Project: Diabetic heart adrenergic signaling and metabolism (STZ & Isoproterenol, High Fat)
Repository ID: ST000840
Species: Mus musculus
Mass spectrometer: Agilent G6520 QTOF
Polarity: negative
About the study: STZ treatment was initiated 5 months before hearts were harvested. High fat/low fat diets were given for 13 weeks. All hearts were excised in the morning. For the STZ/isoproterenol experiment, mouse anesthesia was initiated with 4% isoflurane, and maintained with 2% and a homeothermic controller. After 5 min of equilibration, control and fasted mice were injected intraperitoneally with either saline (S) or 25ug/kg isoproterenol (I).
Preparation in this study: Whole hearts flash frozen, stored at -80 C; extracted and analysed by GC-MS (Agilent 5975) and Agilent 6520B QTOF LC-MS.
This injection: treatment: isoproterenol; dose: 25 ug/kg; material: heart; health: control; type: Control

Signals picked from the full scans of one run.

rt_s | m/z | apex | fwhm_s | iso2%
1999 | 841.511 | 8.5e2 | 50 | -
2000 | 232.912 | 8.7e2 | 11 | -
2001 | 422.211 | 1.1e3 | 22 | -
2002 | 806.549 | 1.3e3 | 42 | -
2002 | 780.535 | 1.3e3 | 66 | -
2003 | 702.469 | 1.3e3 | 52 | -
2003 | 331.248 | 1.1e3 | 9 | -
2004 | 908.569 | 2.2e3 | 68 | -
2004 | 778.534 | 1.4e3 | 46 | -
2004 | 289.041 | 9.6e2 | 14 | -
2005 | 845.580 | 2.2e3 | 17 | -
2006 | 884.548 | 1.1e3 | 39 | -
2006 | 657.549 | 9.1e2 | 14 | -
2007 | 840.506 | 1.2e3 | 53 | -
2007 | 834.522 | 8.4e2 | 51 | -
2008 | 329.235 | 9.8e2 | 25 | -
2009 | 883.547 | 1.0e3 | 57 | -
2010 | 907.588 | 9.8e2 | 67 | -
2010 | 1121.980 | 8.5e2 | 142 | -
2010 | 652.447 | 7.9e2 | 12 | -
2011 | 675.458 | 8.1e2 | 63 | -
2012 | 672.535 | 8.8e2 | 21 | -
2013 | 253.202 | 8.8e2 | 20 | -
2013 | 138.931 | 8.2e2 | 88 | -
2015 | 864.538 | 2.1e3 | 63 | -
2015 | 752.496 | 1.3e3 | 11 | -
2015 | 804.544 | 1.1e3 | 34 | -
2015 | 227.187 | 8.4e2 | 16 | -
2016 | 703.467 | 1.4e3 | 82 | -
2016 | 822.538 | 1.2e3 | 16 | -
2016 | 465.108 | 1.1e3 | 25 | -
2016 | 289.046 | 9.3e2 | 60 | -
2018 | 256.221 | 1.2e3 | 74 | -
2019 | 701.467 | 2.2e3 | 99 | -
2019 | 842.524 | 8.8e2 | 41 | -
2022 | 850.494 | 1.5e3 | 16 | -
2022 | 636.185 | 1.1e3 | 69 | -
2022 | 120.030 | 8.5e2 | 60 | -
2024 | 874.509 | 8.0e2 | 10 | -
2027 | 817.528 | 1.4e3 | 20 | -
2027 | 671.560 | 1.1e3 | 89 | -
2027 | 232.987 | 8.8e2 | 37 | -
2028 | 329.233 | 1.1e3 | 37 | -
2029 | 821.548 | 1.2e3 | 25 | -
2030 | 806.539 | 9.0e2 | 10 | -
2031 | 177.030 | 8.9e2 | 23 | -
2033 | 834.530 | 9.6e2 | 12 | -
2035 | 208.058 | 9.6e2 | 30 | -
2036 | 443.111 | 1.6e3 | 114 | -
2036 | 325.015 | 1.1e3 | 99 | -
2036 | 367.227 | 7.9e2 | 77 | -
2038 | 885.519 | 2.2e3 | 94 | -
2038 | 285.083 | 9.5e2 | 17 | -
2041 | 726.506 | 1.1e3 | 26 | -
2042 | 247.031 | 1.3e3 | 93 | -
2042 | 834.540 | 9.8e2 | 45 | -
2042 | 787.508 | 9.0e2 | 11 | -
2043 | 820.542 | 1.4e3 | 24 | -
2043 | 699.488 | 1.2e3 | 66 | -
2043 | 391.269 | 9.1e2 | 117 | -
2045 | 752.502 | 1.1e3 | 68 | -
2045 | 702.466 | 9.5e2 | 26 | -
2045 | 844.559 | 9.4e2 | 25 | -
2048 | 965.968 | 1.1e3 | 5 | -
2048 | 198.942 | 1.0e3 | 43 | -
2049 | 233.030 | 9.9e2 | 10 | -
2049 | 644.573 | 7.9e2 | 8 | -
2052 | 838.519 | 9.2e2 | 42 | -
2053 | 795.543 | 9.3e2 | 28 | -
2058 | 817.530 | 1.3e3 | 35 | -
2058 | 422.210 | 8.4e2 | 35 | -
2059 | 227.189 | 7.9e2 | 19 | -
2062 | 116.954 | 1.1e3 | 61 | -
2064 | 232.987 | 8.9e2 | 22 | -
2065 | 864.537 | 1.0e3 | 9 | -
2066 | 247.031 | 1.3e3 | 23 | -
2068 | 818.530 | 1.2e3 | 54 | -
2068 | 275.091 | 8.2e2 | 5 | -
2069 | 795.540 | 8.8e2 | 23 | -
2070 | 672.534 | 9.0e2 | 17 | -
2070 | 289.047 | 8.6e2 | 10 | -
2070 | 726.510 | 8.0e2 | 7 | -
2071 | 465.103 | 9.0e2 | 11 | -
2072 | 652.553 | 9.2e2 | 63 | -
2072 | 247.028 | 9.0e2 | 8 | -
2072 | 465.114 | 8.5e2 | 8 | -
2075 | 749.497 | 8.8e2 | 11 | -
2077 | 864.514 | 8.8e2 | 13 | -
2079 | 671.558 | 9.7e2 | 15 | -
2080 | 874.501 | 1.0e3 | 32 | -
2081 | 198.943 | 8.2e2 | 22 | -
2083 | 818.541 | 1.0e3 | 18 | -
2086 | 851.466 | 9.8e2 | 15 | -
2087 | 619.558 | 9.2e2 | 26 | -
2088 | 684.575 | 1.4e3 | 6 | -
2094 | 817.544 | 1.2e3 | 24 | -
